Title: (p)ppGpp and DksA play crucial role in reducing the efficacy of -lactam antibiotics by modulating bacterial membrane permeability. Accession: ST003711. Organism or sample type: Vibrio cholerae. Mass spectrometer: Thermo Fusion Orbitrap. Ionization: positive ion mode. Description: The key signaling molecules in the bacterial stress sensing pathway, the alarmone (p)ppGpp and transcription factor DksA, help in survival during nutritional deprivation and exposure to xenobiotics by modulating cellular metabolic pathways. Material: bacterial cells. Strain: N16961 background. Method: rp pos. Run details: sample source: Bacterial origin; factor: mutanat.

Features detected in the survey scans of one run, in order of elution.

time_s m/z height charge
756 295.009 4.1e3 -
756 267.232 4.0e3 -
756 617.195 3.8e3 -
756 126.055 3.1e3 -
756 207.211 2.8e3 -
758 213.001 7.0e3 -
758 171.102 5.1e3 -
758 242.220 4.4e3 -
758 274.939 4.2e3 -
758 173.961 2.8e3 -
758 193.122 2.6e3 -
759 217.032 1.0e4 -
759 478.146 1.0e4 -
759 479.143 6.7e3 -
759 126.042 6.2e3 -
759 205.122 4.3e3 -
759 197.116 4.1e3 -
759 104.079 3.8e3 -
759 345.222 3.3e3 -
761 107.028 9.7e3 -
761 255.196 5.8e3 -
761 241.204 5.2e3 -
761 220.178 5.1e3 -
761 213.959 4.3e3 -
761 231.159 2.8e3 -
763 239.076 4.3e3 -
763 203.164 3.7e3 -
765 135.023 2.1e4 -
765 151.007 5.8e3 -
765 247.112 5.4e3 -
765 199.021 4.3e3 -
765 316.133 3.4e3 -
767 162.991 3.3e4 -
767 141.091 1.1e4 -
767 234.946 5.2e3 -
767 117.102 5.0e3 -
767 151.075 4.9e3 -
767 207.159 4.0e3 -
767 267.196 3.8e3 -
767 160.097 3.2e3 -
768 217.107 9.0e3 -
768 231.011 4.9e3 -
768 197.116 3.9e3 -
768 285.279 3.7e3 -
768 194.147 3.4e3 -
768 215.128 3.1e3 -
768 250.201 3.1e3 -
768 270.251 3.1e3 -
770 158.003 3.3e3 -
772 262.983 5.3e3 -
772 203.128 4.5e3 -
772 520.139 4.5e3 -
772 278.183 3.9e3 -
772 155.070 3.8e3 -
774 148.976 2.1e4 -
774 70.065 3.9e3 -
774 85.029 3.8e3 -
775 129.055 5.0e3 -
775 387.096 3.5e3 -
775 205.122 3.3e3 -
777 563.555 4.9e3 -
777 341.267 4.5e3 -
777 100.084 4.3e3 -
777 191.179 3.1e3 -
779 173.081 4.2e3 -
779 251.237 4.1e3 -
779 302.144 3.8e3 -
781 162.991 2.7e4 -
781 238.079 5.4e3 -
781 435.296 3.3e3 -
782 203.016 2.5e4 -
782 118.050 4.7e3 -
782 345.222 3.4e3 -
782 299.247 2.9e3 -
784 203.107 4.2e3 -
784 222.113 3.9e3 -
784 392.288 3.8e3 -
784 203.143 3.4e3 -
784 176.985 3.4e3 -
786 213.959 3.2e3 -
786 185.081 3.2e3 -
788 128.115 3.4e3 -
790 197.117 4.8e3 -
790 252.189 4.3e3 -
790 206.067 3.7e3 -
790 338.342 3.4e3 -
791 162.991 2.6e4 -
791 449.122 4.7e3 -
791 115.039 4.3e3 -
791 189.164 4.1e3 -
791 143.082 4.0e3 -
791 115.087 3.4e3 -
791 139.050 3.2e3 -
793 267.232 3.8e3 -
793 216.996 3.7e3 -
795 278.183 4.0e3 -
795 175.036 3.2e3 -
797 201.112 3.8e3 -
799 251.237 4.4e3 -
799 159.113 3.9e3 -
